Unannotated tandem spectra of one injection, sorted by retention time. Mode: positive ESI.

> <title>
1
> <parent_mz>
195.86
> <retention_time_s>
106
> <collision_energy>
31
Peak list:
70.20:0.073
89.14:0.230
133.11:0.257
137.17:0.120
138.17:0.407
149.10:0.574
150.10:0.067
151.17:0.085
153.26:0.036
154.18:0.511
163.95:1.000
177.11:0.204
178.08:0.192
179.09:0.044

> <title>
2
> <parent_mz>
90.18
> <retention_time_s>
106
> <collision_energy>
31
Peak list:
61.62:0.126
62.24:0.201
72.04:1.000
73.17:0.081

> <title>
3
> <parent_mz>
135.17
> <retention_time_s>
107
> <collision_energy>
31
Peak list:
89.16:1.000

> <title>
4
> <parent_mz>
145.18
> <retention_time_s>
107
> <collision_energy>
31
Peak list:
85.14:1.000
86.18:0.059
103.18:0.050
127.07:0.440

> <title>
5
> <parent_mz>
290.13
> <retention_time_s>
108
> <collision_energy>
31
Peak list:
171.16:0.032
272.17:1.000

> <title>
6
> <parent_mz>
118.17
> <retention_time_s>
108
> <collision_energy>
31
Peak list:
72.12:1.000

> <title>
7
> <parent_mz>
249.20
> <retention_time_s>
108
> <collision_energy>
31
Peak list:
72.14:0.042
81.14:0.137
85.12:0.234
95.10:0.184
109.21:0.055
113.06:0.216
121.09:0.064
122.22:0.169
137.14:1.000
138.17:0.098
153.13:0.039
161.19:0.033
176.21:0.072
178.22:0.411
179.27:0.098
193.19:0.044
221.16:0.151
230.17:0.062
231.13:0.070
232.14:0.036
239.97:0.037
249.24:0.231

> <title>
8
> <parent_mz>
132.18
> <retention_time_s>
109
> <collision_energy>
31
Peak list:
86.17:1.000

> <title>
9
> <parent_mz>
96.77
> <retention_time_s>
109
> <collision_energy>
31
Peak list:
55.23:0.066
68.22:0.100
69.12:1.000
79.03:0.526

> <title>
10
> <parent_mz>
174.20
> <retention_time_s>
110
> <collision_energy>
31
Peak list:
127.20:0.175
128.21:1.000

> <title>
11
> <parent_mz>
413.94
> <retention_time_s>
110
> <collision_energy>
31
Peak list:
137.07:0.138
200.11:0.077
218.03:0.036
224.12:0.161
241.95:0.245
259.99:0.340
277.91:1.000

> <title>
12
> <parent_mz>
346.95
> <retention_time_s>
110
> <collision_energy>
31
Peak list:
128.17:0.052
174.14:1.000

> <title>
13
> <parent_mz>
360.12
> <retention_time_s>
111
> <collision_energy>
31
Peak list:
180.13:0.033
198.08:1.000

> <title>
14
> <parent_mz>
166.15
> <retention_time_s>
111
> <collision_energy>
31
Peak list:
120.10:1.000
121.12:0.032
149.04:0.043

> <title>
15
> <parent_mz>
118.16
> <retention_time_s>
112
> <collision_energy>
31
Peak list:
72.10:1.000

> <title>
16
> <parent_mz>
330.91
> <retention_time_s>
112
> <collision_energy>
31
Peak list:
120.19:0.056
166.07:1.000

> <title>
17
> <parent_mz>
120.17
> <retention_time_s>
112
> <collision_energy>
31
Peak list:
60.12:0.020
72.29:0.067
73.17:0.095
74.28:0.183
91.20:0.039
93.15:0.509
94.17:0.024
99.13:0.021
102.04:0.090
103.16:0.429
104.32:0.017
120.06:1.000

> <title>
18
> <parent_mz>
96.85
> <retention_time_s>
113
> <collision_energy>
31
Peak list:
55.33:0.505
69.04:1.000

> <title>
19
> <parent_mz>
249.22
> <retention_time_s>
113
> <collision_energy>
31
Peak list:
72.17:0.037
81.14:0.121
85.26:0.199
95.13:0.195
109.21:0.047
113.10:0.213
121.13:0.081
122.20:0.180
137.11:1.000
138.27:0.094
148.15:0.043
153.19:0.045
161.15:0.037
176.14:0.051
178.16:0.370
179.23:0.090
193.23:0.048
204.07:0.048
221.22:0.175
222.26:0.031
231.24:0.041
249.20:0.227

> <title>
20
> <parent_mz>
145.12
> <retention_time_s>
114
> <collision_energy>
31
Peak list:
85.12:1.000
86.12:0.061
103.09:0.042
127.07:0.448

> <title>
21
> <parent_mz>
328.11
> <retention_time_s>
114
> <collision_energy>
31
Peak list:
310.15:1.000

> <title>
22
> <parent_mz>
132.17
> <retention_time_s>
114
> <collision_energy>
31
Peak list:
86.11:1.000

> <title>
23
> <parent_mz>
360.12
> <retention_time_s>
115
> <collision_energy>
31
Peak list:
124.06:0.031
180.13:0.045
198.11:1.000

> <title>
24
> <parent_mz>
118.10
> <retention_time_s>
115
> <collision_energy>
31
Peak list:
72.10:1.000

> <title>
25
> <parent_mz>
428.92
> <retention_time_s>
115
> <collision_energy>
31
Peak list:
347.70:1.000

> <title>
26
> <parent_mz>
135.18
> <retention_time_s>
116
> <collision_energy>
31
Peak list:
89.18:1.000

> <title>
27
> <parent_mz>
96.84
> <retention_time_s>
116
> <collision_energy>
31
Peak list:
55.23:0.237
57.31:0.124
67.29:0.048
69.03:1.000
79.23:0.423

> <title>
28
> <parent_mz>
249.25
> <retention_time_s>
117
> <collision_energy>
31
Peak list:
72.05:0.047
81.11:0.143
85.06:0.254
95.11:0.201
109.11:0.071
113.16:0.274
119.09:0.034
121.16:0.059
122.21:0.170
137.16:1.000
138.21:0.123
148.19:0.040
153.11:0.033
161.15:0.031
176.09:0.056
178.15:0.392
179.24:0.116
193.22:0.046
221.21:0.193
222.31:0.034
249.21:0.260

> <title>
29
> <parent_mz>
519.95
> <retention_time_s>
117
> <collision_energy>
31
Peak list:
196.15:1.000
358.12:0.236

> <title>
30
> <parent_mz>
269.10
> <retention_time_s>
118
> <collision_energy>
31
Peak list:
206.06:0.155
223.10:0.282
251.97:1.000
253.02:0.053

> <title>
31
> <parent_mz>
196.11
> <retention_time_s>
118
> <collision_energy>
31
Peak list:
89.05:0.163
121.11:0.307
133.09:0.166
138.13:0.053
140.16:0.063
151.18:0.050
154.11:0.033
164.02:0.559
168.10:1.000
169.18:0.090
177.03:0.074
178.13:0.050
181.07:0.146
196.04:0.049

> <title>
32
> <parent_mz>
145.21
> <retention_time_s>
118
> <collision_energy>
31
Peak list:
85.13:1.000
86.09:0.059
103.13:0.045
127.09:0.454

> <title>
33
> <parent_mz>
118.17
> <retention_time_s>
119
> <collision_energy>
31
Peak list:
72.12:1.000

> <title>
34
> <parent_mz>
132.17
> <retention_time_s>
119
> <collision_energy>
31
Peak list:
86.16:1.000

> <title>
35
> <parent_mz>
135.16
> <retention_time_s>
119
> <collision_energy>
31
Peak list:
89.27:1.000

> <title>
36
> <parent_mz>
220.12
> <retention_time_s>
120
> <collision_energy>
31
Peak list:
90.09:0.398
116.15:0.042
174.06:0.034
184.11:0.245
202.11:1.000

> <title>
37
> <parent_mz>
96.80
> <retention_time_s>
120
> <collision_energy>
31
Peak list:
55.23:0.223
56.17:0.054
67.87:0.117
69.06:1.000
79.22:0.343

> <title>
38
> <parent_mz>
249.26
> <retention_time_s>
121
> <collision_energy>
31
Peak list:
72.16:0.047
81.19:0.140
85.14:0.206
95.19:0.180
109.19:0.066
113.09:0.260
121.15:0.046
122.20:0.146
137.17:1.000
138.19:0.112
148.22:0.042
153.22:0.048
176.10:0.075
178.15:0.473
179.19:0.080
193.25:0.036
220.33:0.040
221.29:0.171
222.31:0.037
249.20:0.219

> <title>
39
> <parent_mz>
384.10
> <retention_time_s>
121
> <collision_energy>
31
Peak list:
252.13:1.000
253.14:0.037

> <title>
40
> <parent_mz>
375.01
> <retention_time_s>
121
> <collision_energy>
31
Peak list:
340.12:0.682
357.19:0.268
358.13:1.000

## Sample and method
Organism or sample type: Rattus norvegicus
MS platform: Thermo Q Exactive Orbitrap
Study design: Study of cerebral metabolite pools in rat brain after acute cocaine injection and after withdrawal following repeated cocaine, compared with controls.
Sample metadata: method: positive mode, reversed phase C18-PFP; material: brain tissue; chromatography: Reversed phase; ACE Excel 2 C18-PFP (100 x 2.1mm, 2um)
Data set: Cocaine administration and withdrawal
